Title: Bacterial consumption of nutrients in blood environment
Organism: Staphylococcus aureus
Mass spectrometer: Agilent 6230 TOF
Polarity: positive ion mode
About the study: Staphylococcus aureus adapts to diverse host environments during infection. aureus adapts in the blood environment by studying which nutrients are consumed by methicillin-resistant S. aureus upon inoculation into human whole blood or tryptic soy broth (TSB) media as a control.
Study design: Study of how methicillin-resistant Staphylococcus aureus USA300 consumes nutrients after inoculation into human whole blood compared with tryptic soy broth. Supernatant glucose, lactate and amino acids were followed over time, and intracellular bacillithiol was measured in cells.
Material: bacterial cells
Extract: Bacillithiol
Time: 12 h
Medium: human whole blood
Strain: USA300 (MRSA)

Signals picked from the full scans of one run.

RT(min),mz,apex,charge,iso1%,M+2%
0.93,148.131,6.7e4,-,-,-
0.98,546.340,2.4e5,-,-,-
0.98,616.453,7.6e4,1,54,18
0.98,405.251,7.0e4,-,-,-
0.99,547.355,1.9e5,1,31,8
0.99,533.347,1.7e5,1,35,-
0.99,545.345,1.0e5,-,-,-
0.99,504.331,5.1e4,-,-,-
1.01,637.315,5.7e4,-,-,-
1.03,406.259,2.4e5,1,32,-
1.03,429.376,1.1e5,1,44,12
1.04,391.290,7.0e6,1,27,4
1.04,331.196,8.4e5,1,22,5
1.04,520.440,3.4e5,1,40,9
1.04,363.177,3.1e5,1,23,-
1.04,413.272,2.7e5,1,32,-
1.04,223.100,2.5e5,1,17,-
1.04,454.298,2.3e5,1,31,-
1.04,149.025,2.2e5,1,8,-
1.04,303.237,2.0e5,1,23,-
1.04,429.247,1.4e5,1,33,-
1.04,803.544,1.2e5,1,53,18
1.04,471.314,1.1e5,1,30,-
1.04,421.222,1.0e5,-,-,-
1.04,663.457,8.5e4,-,-,-
1.04,251.051,7.2e4,-,-,-
1.04,249.118,5.1e4,-,-,-
1.06,279.164,2.0e6,1,18,3
1.06,199.177,2.1e5,-,-,-
1.06,259.195,1.9e5,1,18,-
1.06,492.329,1.5e5,1,34,-
1.06,209.187,1.0e5,1,19,-
1.06,191.180,8.2e4,-,-,-
1.06,460.341,8.0e4,1,42,-
1.06,167.038,7.0e4,-,-,-
1.06,111.116,6.3e4,-,-,-
1.06,287.235,5.8e4,-,-,-
1.06,394.210,5.8e4,-,-,-
1.08,250.123,2.0e6,1,16,-
1.08,563.270,3.6e5,1,38,9
